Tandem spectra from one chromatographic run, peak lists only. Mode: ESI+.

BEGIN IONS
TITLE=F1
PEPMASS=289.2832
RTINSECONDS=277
190.968 4
205.011 100
206.040 4
215.070 3
225.102 3
229.032 14
231.014 5
233.002 45
243.058 23
245.041 6
246.998 21
253.004 7
259.071 3
271.061 49
END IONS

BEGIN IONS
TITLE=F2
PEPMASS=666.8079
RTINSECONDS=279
239.095 9
283.163 11
341.995 10
534.051 12
548.034 21
577.310 9
621.311 13
630.021 100
631.029 36
632.041 10
647.063 15
648.014 69
649.026 22
650.038 19
END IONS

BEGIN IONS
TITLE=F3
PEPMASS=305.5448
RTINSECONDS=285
259.077 22
260.040 4
287.032 100
288.026 18
END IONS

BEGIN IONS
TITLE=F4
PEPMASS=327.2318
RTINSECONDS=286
200.896 3
211.053 5
215.022 4
239.990 7
274.053 7
281.054 4
283.012 100
284.059 28
294.004 7
299.147 5
307.052 9
307.203 3
309.060 12
310.115 5
END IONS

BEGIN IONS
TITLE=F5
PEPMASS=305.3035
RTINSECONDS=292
257.098 8
259.056 20
260.009 4
269.033 3
285.074 4
287.023 100
288.024 12
END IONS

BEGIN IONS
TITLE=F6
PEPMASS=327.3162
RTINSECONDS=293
188.837 18
193.116 20
200.959 27
226.938 33
237.209 19
245.194 40
249.110 25
263.118 100
267.143 36
283.107 90
306.053 19
307.139 71
309.043 27
311.119 51
END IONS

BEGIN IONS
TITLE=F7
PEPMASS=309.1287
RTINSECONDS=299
123.100 61
141.079 66
151.019 34
159.090 71
169.033 100
169.984 7
193.016 6
194.936 5
221.007 7
249.029 8
263.133 5
273.035 13
291.063 60
292.063 6
END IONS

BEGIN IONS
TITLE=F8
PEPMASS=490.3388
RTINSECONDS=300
159.049 2
169.042 6
273.074 2
291.047 10
309.022 50
310.026 3
335.049 11
336.029 73
337.013 100
338.025 35
359.178 2
459.962 2
478.061 3
479.570 5
END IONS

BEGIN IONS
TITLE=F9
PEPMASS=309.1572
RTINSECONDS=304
123.074 56
141.087 59
150.998 39
159.060 67
169.008 100
193.001 7
220.946 6
249.037 9
263.073 5
273.061 17
276.985 4
289.065 7
291.052 85
292.090 4
END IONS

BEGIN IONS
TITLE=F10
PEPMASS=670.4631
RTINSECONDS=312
336.098 8
380.043 14
380.977 6
382.139 6
460.029 49
461.074 10
478.065 44
479.100 7
554.011 100
554.984 42
572.038 6
573.004 10
606.047 13
652.122 8
END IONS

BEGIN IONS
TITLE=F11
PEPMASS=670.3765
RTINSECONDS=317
379.993 10
380.942 6
408.043 6
460.058 46
461.067 5
474.964 6
478.079 42
479.101 7
553.989 100
555.008 34
571.971 8
572.982 11
606.015 7
652.058 4
END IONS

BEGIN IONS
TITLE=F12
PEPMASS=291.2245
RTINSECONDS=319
123.068 31
193.004 40
194.968 36
204.984 16
213.065 19
227.051 35
229.047 15
231.016 15
245.013 21
247.049 15
255.018 28
259.075 23
271.078 42
273.034 100
END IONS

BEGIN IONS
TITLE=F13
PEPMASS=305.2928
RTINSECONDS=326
195.017 5
218.996 9
229.058 6
230.991 7
237.028 5
241.070 32
242.060 7
247.038 20
259.053 42
260.073 9
269.041 84
270.040 14
287.035 100
288.033 12
END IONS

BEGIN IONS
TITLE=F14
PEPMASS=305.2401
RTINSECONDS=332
218.986 11
229.019 17
230.978 7
241.069 33
243.031 8
247.037 16
258.037 5
259.038 48
262.045 5
269.042 91
270.044 6
277.079 11
285.057 13
287.012 100
END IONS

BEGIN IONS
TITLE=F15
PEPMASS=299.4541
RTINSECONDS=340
179.992 14
197.030 10
211.168 14
217.094 8
239.021 56
240.019 10
253.001 12
253.212 13
255.105 42
257.068 53
258.025 15
274.121 10
279.997 23
281.099 100
END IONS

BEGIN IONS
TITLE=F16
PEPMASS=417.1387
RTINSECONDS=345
259.102 20
261.127 27
275.143 34
291.078 32
293.137 35
303.126 38
307.182 22
319.055 65
321.149 63
335.097 24
363.168 33
381.173 65
397.121 53
399.164 100
END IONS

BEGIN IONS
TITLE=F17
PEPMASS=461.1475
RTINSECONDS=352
203.009 9
273.069 23
275.111 7
291.047 56
292.114 10
293.101 100
294.054 16
317.999 21
431.189 23
441.171 16
442.148 7
443.139 22
444.142 7
445.135 7
END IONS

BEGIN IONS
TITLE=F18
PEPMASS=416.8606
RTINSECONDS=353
273.053 15
275.146 9
291.098 28
301.070 10
319.126 27
329.084 57
330.109 15
335.090 11
379.127 21
381.119 16
387.108 11
397.129 100
398.150 25
399.136 41
END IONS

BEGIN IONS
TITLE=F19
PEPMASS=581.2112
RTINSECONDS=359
202.922 2
245.095 20
273.037 95
274.008 6
275.102 2
291.056 100
292.071 17
550.084 2
562.203 3
563.174 5
END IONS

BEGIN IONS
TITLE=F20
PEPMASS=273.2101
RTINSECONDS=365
192.975 10
199.080 4
203.006 11
205.008 6
213.063 4
214.974 3
217.039 5
227.036 6
229.100 4
231.058 3
245.065 100
246.081 6
253.024 2
255.105 9
END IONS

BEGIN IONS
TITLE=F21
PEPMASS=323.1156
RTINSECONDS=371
123.068 57
155.096 73
169.022 100
173.089 13
220.978 7
247.064 11
249.114 6
261.116 8
263.103 6
273.045 28
277.100 8
291.083 39
303.003 7
305.054 35
END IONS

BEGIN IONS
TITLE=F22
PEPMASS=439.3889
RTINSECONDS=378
271.038 12
301.031 12
377.169 16
379.117 12
393.112 18
395.120 99
396.121 31
397.188 16
403.158 13
419.154 22
420.162 34
421.138 100
422.128 22
423.112 53
END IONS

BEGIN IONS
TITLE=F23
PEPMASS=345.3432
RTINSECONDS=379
204.998 10
223.092 14
261.115 9
269.037 12
287.179 15
289.083 16
301.129 19
301.958 18
309.046 11
313.073 100
314.027 10
326.166 24
327.107 21
328.104 11
END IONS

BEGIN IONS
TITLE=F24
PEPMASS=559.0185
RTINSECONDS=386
355.147 10
356.179 4
371.152 26
372.118 7
373.176 22
374.182 5
391.172 6
523.165 10
524.253 3
539.148 55
540.195 21
541.152 100
542.176 37
END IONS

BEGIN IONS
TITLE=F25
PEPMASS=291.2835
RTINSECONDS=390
123.079 54
167.043 14
169.018 14
192.988 72
195.009 52
204.976 17
213.046 24
220.977 11
227.044 13
231.079 10
245.078 17
255.052 16
273.053 100
274.049 15
END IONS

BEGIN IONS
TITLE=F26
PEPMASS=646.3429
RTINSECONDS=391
355.111 45
434.076 87
435.038 58
480.066 100
502.090 56
547.041 56
548.070 44
551.620 48
551.943 65
552.236 60
552.930 50
602.004 42
627.996 75
629.036 38
END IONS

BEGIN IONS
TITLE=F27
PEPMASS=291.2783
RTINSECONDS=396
123.079 50
167.054 21
169.029 12
193.009 75
194.990 49
204.989 12
213.063 18
221.042 18
227.090 13
231.059 16
245.060 11
255.075 15
273.069 100
274.030 15
END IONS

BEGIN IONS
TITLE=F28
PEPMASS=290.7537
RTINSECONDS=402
123.086 15
193.028 25
194.997 17
205.033 9
225.107 9
227.114 10
233.033 36
243.058 55
244.047 11
247.004 100
248.032 19
271.033 83
272.064 12
273.051 41
END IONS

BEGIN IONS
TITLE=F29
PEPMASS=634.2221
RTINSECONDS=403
271.021 15
344.979 49
369.109 28
437.977 48
438.951 15
533.988 17
535.982 100
537.033 29
571.053 23
589.042 90
590.129 24
591.033 18
615.028 81
616.033 35
END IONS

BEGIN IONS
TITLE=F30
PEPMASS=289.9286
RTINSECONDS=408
181.009 11
192.976 10
201.062 11
205.086 11
213.027 9
225.023 10
229.030 11
232.972 41
243.055 52
246.996 100
247.981 17
271.041 76
272.065 11
273.056 12
END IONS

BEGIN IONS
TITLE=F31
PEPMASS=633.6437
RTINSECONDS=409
343.037 4
369.145 7
437.941 45
438.952 9
519.045 4
534.003 11
535.995 100
536.983 25
537.987 5
589.108 5
591.036 5
615.122 9
616.040 8
617.042 9
END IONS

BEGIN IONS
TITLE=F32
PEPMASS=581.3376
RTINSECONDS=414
353.051 7
371.143 7
389.070 7
423.111 26
424.152 7
441.101 20
465.090 11
467.076 11
483.083 15
493.073 13
511.090 27
512.093 8
563.124 100
564.127 31
END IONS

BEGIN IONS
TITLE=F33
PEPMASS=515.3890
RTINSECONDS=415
207.104 5
225.017 7
259.086 4
276.988 5
287.197 5
305.153 5
329.146 46
330.175 11
345.234 4
346.144 11
347.142 100
348.134 25
349.177 4
497.060 20
END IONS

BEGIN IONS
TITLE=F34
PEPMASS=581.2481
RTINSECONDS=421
371.136 11
413.097 8
423.115 27
441.121 12
465.165 20
467.097 39
483.102 31
484.062 8
509.096 13
511.095 16
561.156 40
562.154 12
563.129 100
564.115 21
END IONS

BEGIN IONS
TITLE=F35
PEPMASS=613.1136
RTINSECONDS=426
285.089 12
286.046 12
287.047 16
305.027 21
322.996 9
437.110 25
445.174 7
454.098 9
455.083 100
456.052 33
577.070 17
594.191 24
595.097 81
596.048 15
END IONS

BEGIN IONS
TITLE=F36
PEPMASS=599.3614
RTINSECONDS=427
291.060 10
311.054 15
413.118 8
431.103 11
441.089 6
466.979 5
483.105 20
554.163 5
563.138 24
564.156 5
580.145 13
580.507 4
581.115 100
582.082 24
END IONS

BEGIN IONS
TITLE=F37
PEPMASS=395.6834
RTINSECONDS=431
241.114 17
243.125 35
291.130 23
331.195 31
333.157 17
335.150 20
337.142 31
349.157 32
351.186 18
353.151 18
359.130 29
377.183 100
378.154 17
379.197 18
END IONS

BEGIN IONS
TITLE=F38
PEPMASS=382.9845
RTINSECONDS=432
223.153 70
227.117 21
241.159 24
255.099 25
261.101 18
283.162 99
305.172 26
307.095 24
323.183 23
325.167 100
347.115 15
363.147 53
364.250 15
365.147 86
END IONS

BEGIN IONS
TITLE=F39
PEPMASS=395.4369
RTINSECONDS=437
243.146 40
289.136 22
291.108 22
293.157 25
305.153 21
331.179 24
333.167 28
335.151 38
349.198 49
359.109 28
375.140 52
376.117 57
377.137 100
378.144 23
END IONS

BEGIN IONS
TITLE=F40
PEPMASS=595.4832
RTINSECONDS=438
273.066 8
287.015 18
288.068 4
291.064 22
305.085 21
365.131 7
383.112 4
409.135 17
410.153 4
427.139 15
559.153 8
577.081 100
578.085 33
579.057 7
END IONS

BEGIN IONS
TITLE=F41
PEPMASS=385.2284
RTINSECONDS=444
201.132 4
213.114 6
215.178 7
231.143 6
255.145 5
321.228 8
337.184 7
339.223 13
340.245 4
349.192 23
350.186 8
365.147 10
367.211 100
368.222 25
END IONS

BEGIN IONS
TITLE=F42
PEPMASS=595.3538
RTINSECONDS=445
273.082 6
287.048 12
291.095 17
305.045 17
409.153 21
410.180 5
427.125 72
428.138 13
559.065 12
560.194 6
576.143 8
577.092 100
578.084 25
579.182 10
END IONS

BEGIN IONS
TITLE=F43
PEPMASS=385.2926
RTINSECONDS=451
215.163 7
231.137 11
255.144 7
307.150 9
321.217 11
323.124 8
337.210 9
339.194 17
341.165 9
349.233 27
365.171 21
366.135 14
367.237 100
368.151 7
END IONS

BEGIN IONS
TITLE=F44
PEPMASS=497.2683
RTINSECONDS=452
169.020 7
283.038 4
301.055 5
311.032 18
312.042 3
329.043 100
330.023 19
331.008 3
446.751 3
451.090 5
452.125 4
461.068 9
479.083 15
480.064 5
END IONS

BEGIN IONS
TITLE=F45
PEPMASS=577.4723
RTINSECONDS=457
381.134 13
383.091 13
385.187 8
409.098 13
419.045 17
437.128 30
479.093 23
541.075 23
542.097 8
549.111 13
558.132 18
559.097 100
560.095 36
561.098 13
END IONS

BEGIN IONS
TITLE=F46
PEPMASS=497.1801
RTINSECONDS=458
169.016 8
311.009 11
329.057 100
330.063 14
387.170 26
425.084 9
437.144 8
450.148 9
451.168 18
455.092 9
461.061 12
478.164 13
479.059 22
480.070 10
END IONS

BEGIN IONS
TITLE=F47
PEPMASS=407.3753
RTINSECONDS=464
248.991 33
260.077 46
269.084 54
307.151 31
335.158 39
345.114 37
348.099 47
349.118 48
363.140 100
365.005 36
365.226 33
376.139 60
390.157 49
391.094 59
END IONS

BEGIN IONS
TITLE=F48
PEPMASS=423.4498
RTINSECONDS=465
291.073 3
313.066 7
347.131 3
361.118 30
362.171 7
379.123 100
380.122 26
381.133 5
387.127 3
393.125 3
395.096 2
405.145 30
406.186 3
407.150 10
END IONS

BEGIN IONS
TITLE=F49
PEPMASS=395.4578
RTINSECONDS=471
241.127 41
243.057 24
291.133 13
307.190 15
317.135 16
331.164 17
333.170 21
335.141 28
336.167 11
337.150 13
349.166 43
359.141 18
377.161 100
378.182 21
END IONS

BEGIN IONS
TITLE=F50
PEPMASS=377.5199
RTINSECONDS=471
225.122 25
239.059 12
255.071 16
299.140 15
313.191 16
317.149 33
319.133 19
331.175 62
332.162 17
333.160 16
335.129 37
349.143 23
359.147 100
360.150 17
END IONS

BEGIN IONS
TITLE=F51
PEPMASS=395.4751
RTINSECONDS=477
241.117 20
243.141 48
255.122 17
291.108 20
307.208 16
317.138 19
331.178 32
335.182 36
349.183 59
350.166 19
359.158 40
377.169 100
378.148 20
379.191 17
END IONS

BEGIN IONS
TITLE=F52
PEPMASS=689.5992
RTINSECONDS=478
192.100 10
220.056 12
341.206 18
369.129 100
370.097 20
423.195 8
440.093 4
444.139 6
458.233 3
512.190 12
513.207 3
522.184 4
621.214 5
671.267 3
END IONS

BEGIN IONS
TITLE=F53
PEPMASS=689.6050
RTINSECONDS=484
192.097 11
220.101 21
341.172 15
355.029 8
369.107 100
370.137 13
417.145 9
423.160 37
512.178 15
621.122 9
654.163 15
655.195 11
671.201 20
673.047 8
END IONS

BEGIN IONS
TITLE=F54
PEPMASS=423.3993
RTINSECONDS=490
175.109 4
355.095 100
356.110 22
361.146 3
367.107 5
379.120 4
380.136 2
391.153 2
395.168 7
404.158 5
405.159 11
406.202 5
407.076 2
END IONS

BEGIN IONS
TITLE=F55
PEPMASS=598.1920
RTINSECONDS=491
341.125 24
373.102 13
409.177 32
411.190 21
413.110 28
437.099 11
469.103 13
499.100 13
555.055 23
555.888 11
561.040 15
579.122 100
580.181 28
581.020 43
END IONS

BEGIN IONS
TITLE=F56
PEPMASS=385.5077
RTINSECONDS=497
149.163 12
189.095 13
201.107 18
203.165 19
213.100 15
215.190 25
217.152 11
277.163 10
321.230 14
339.239 16
349.228 38
350.178 16
367.225 100
368.218 20
END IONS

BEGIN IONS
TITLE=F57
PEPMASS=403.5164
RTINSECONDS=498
189.132 4
201.161 11
203.152 5
215.148 4
235.137 5
257.202 4
321.231 5
339.249 7
349.220 18
350.269 7
367.228 62
368.208 13
385.214 100
386.220 20
END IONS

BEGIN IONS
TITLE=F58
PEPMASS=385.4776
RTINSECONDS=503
163.096 12
185.129 14
201.143 11
213.131 13
215.169 19
231.139 12
257.102 11
267.168 10
321.227 18
337.200 14
339.199 19
349.242 55
367.227 100
368.202 20
END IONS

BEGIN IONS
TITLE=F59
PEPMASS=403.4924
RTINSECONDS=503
189.144 4
201.129 6
307.188 4
309.184 4
321.221 5
337.282 4
339.156 5
349.219 16
350.237 6
357.244 5
367.228 63
368.216 16
385.228 100
386.220 24
END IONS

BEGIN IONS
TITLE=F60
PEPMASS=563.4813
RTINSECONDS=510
203.058 12
249.078 14
273.120 19
275.077 11
353.141 28
371.168 100
372.137 21
423.138 38
475.097 44
476.090 15
493.106 83
494.114 18
545.140 92
546.137 37
END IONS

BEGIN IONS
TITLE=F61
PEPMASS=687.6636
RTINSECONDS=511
371.148 30
443.191 24
444.088 18
451.129 21
453.128 93
454.242 23
473.291 25
474.179 19
519.229 58
534.139 34
651.218 23
668.234 62
669.181 100
670.172 47
END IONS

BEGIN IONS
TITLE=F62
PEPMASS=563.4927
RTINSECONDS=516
203.107 7
249.117 7
273.129 14
275.078 10
353.076 13
371.169 100
372.161 24
423.114 18
475.093 32
476.090 9
493.099 38
494.119 12
545.135 67
546.130 17
END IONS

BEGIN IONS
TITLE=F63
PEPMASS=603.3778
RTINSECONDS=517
313.044 3
393.159 9
435.150 32
436.137 7
463.126 3
481.088 4
541.144 27
542.160 8
543.183 2
559.173 26
560.216 4
585.143 100
586.107 32
587.111 5
END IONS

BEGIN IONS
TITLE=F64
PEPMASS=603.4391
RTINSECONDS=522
313.035 6
393.144 5
435.146 34
436.092 7
437.095 4
541.154 23
542.230 6
559.120 19
560.200 5
561.219 4
567.260 4
585.121 100
586.104 32
587.119 13
END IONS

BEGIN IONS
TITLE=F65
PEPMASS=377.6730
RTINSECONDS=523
279.178 16
299.160 7
313.181 9
315.182 8
317.169 13
319.131 19
331.168 71
332.225 15
333.202 11
341.162 31
342.143 7
359.144 100
360.132 24
361.123 16
END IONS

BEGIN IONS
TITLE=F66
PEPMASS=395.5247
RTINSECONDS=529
199.108 41
225.101 100
226.137 19
237.084 13
238.091 15
239.124 15
243.102 95
244.110 13
255.105 22
291.138 17
317.223 12
331.140 25
359.227 17
377.129 24
END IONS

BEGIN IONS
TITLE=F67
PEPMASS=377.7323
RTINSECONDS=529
263.168 11
275.073 19
279.105 10
293.140 21
315.251 12
319.182 17
331.184 44
332.206 16
333.219 26
335.166 12
341.170 21
359.134 100
360.111 21
361.204 58
END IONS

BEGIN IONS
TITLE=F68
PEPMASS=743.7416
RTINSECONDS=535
220.041 15
355.105 9
356.116 4
395.091 12
423.188 100
424.181 23
425.150 4
445.291 3
493.930 3
495.229 3
512.205 9
675.290 13
676.235 7
708.335 3
END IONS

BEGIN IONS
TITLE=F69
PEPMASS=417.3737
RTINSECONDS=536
373.144 100
374.185 18
399.187 16
400.142 2
END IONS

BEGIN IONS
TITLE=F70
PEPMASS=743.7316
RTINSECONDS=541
220.091 10
327.098 4
355.131 18
356.089 4
395.190 25
396.207 7
423.169 100
424.140 20
494.196 6
512.201 14
513.208 6
675.250 20
676.234 7
726.325 3
END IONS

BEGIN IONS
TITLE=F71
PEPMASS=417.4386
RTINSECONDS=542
184.076 100
197.050 38
211.079 24
267.133 44
268.115 87
269.117 44
361.153 16
373.209 95
374.145 15
375.192 42
379.120 15
380.126 10
397.155 10
399.181 9
END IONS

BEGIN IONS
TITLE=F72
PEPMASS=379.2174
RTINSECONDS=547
201.047 4
271.051 6
275.141 23
287.096 6
293.111 30
294.116 7
305.144 9
319.165 10
333.182 24
334.216 10
343.131 14
351.176 5
361.181 100
362.151 22
END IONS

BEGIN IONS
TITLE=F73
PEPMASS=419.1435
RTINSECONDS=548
184.071 36
185.032 9
197.072 10
211.055 14
267.028 15
268.084 56
269.048 39
361.106 6
373.165 14
375.185 100
376.182 19
377.194 6
401.165 9
403.232 6
END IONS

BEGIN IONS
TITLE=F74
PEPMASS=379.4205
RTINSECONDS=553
275.091 24
293.114 45
294.155 9
305.215 12
319.205 12
321.119 6
333.152 19
337.178 35
338.201 9
343.191 10
359.202 8
361.169 100
362.165 29
363.165 7
END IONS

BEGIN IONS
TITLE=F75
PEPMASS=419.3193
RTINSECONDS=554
183.988 25
197.054 15
267.013 40
268.058 41
269.071 32
270.139 14
373.203 23
374.168 20
375.184 90
376.165 18
383.154 16
399.149 13
401.175 38
403.209 100
END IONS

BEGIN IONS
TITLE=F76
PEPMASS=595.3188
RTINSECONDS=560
287.053 16
291.076 23
305.039 21
365.228 5
367.114 12
368.113 7
409.146 33
410.152 8
427.148 29
428.145 8
535.099 5
559.107 7
577.114 100
578.121 25
END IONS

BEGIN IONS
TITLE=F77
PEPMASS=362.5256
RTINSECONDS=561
173.082 3
247.108 8
275.099 100
276.120 14
299.144 5
301.134 4
305.138 5
315.176 7
317.179 3
319.147 6
333.207 21
334.218 4
343.179 22
344.167 5
END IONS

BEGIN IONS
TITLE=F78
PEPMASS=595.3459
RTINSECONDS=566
273.057 9
291.069 10
367.111 45
368.114 13
391.152 7
406.096 7
409.097 57
410.136 14
427.146 39
428.147 10
535.096 17
559.117 13
577.074 100
578.129 34
END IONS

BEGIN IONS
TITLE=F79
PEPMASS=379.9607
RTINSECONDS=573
225.154 30
227.121 38
229.141 64
241.158 35
242.136 41
275.110 35
291.175 55
293.138 63
319.171 38
321.186 40
335.186 39
361.173 100
362.168 32
363.192 66
END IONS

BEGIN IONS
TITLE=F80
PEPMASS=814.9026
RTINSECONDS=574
417.098 34
418.220 14
419.179 100
421.244 15
527.124 11
753.332 12
794.108 15
794.387 18
794.880 23
795.282 29
796.215 37
797.185 15
797.355 16
798.323 21
END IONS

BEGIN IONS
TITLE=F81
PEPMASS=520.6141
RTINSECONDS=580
184.035 100
185.050 4
439.111 3
502.281 80
503.236 15
504.214 4
END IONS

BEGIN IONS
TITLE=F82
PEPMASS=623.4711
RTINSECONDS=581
223.005 12
351.083 8
369.099 41
405.148 11
423.152 88
424.186 16
441.128 14
477.178 65
478.193 19
495.197 72
551.193 76
552.196 13
569.169 100
570.257 18
END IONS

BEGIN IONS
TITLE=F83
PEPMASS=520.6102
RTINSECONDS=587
184.058 37
185.070 4
365.071 2
502.292 100
503.276 32
504.310 4
END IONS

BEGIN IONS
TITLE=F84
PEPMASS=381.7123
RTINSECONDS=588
229.136 55
239.101 29
242.124 37
277.221 43
279.120 36
293.180 31
317.194 31
319.213 32
321.199 40
323.225 33
335.222 49
337.237 40
363.198 65
365.183 100
END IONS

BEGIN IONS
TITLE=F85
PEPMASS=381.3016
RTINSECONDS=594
227.125 8
229.152 14
239.140 11
275.084 18
293.145 31
319.190 16
321.169 10
333.172 11
335.204 18
337.177 8
343.180 8
361.157 100
362.187 25
363.177 24
END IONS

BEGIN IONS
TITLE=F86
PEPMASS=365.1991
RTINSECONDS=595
249.111 19
277.108 24
279.175 17
291.143 16
293.162 24
303.156 31
305.150 15
317.229 67
318.160 24
319.162 31
335.158 32
345.167 100
346.179 18
347.175 27
END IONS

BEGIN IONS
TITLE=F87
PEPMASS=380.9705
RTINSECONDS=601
229.124 60
242.158 30
243.117 27
277.178 32
279.147 27
293.093 29
317.204 27
319.164 45
321.204 35
335.167 41
337.157 29
345.167 34
361.154 72
363.163 100
END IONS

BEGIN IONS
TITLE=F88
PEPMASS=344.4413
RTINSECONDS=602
102.108 59
118.086 2
120.114 100
121.033 4
163.037 6
268.290 3
298.266 5
300.330 91
301.289 20
END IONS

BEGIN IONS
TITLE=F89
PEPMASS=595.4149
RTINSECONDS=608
367.096 3
385.125 2
391.151 3
399.130 3
409.125 27
410.134 11
427.153 100
428.145 20
549.110 2
559.094 6
560.102 3
577.102 27
578.118 8
END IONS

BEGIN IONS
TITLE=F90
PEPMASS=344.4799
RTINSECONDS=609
102.095 15
120.139 100
163.026 38
185.153 9
215.184 9
240.156 18
244.863 25
282.267 9
300.284 62
301.190 11
307.299 13
325.185 35
326.214 26
342.365 14
END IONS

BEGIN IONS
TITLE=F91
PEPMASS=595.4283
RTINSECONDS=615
367.079 3
409.142 25
410.106 7
427.123 100
428.144 21
559.065 6
560.135 4
577.084 30
578.150 11
579.402 2
END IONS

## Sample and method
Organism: Fungi
Acquired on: amaZon X
Preparation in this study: Crude extracts of fungal strains in pure culture analysed by UPLC-ESI-MS/MS on an amaZon X ion trap.
Material: crude extract of pure fungal culture
Setting: root endosphere isolate
Method: UPLC-ESI-MS/MS, amaZon X
Study: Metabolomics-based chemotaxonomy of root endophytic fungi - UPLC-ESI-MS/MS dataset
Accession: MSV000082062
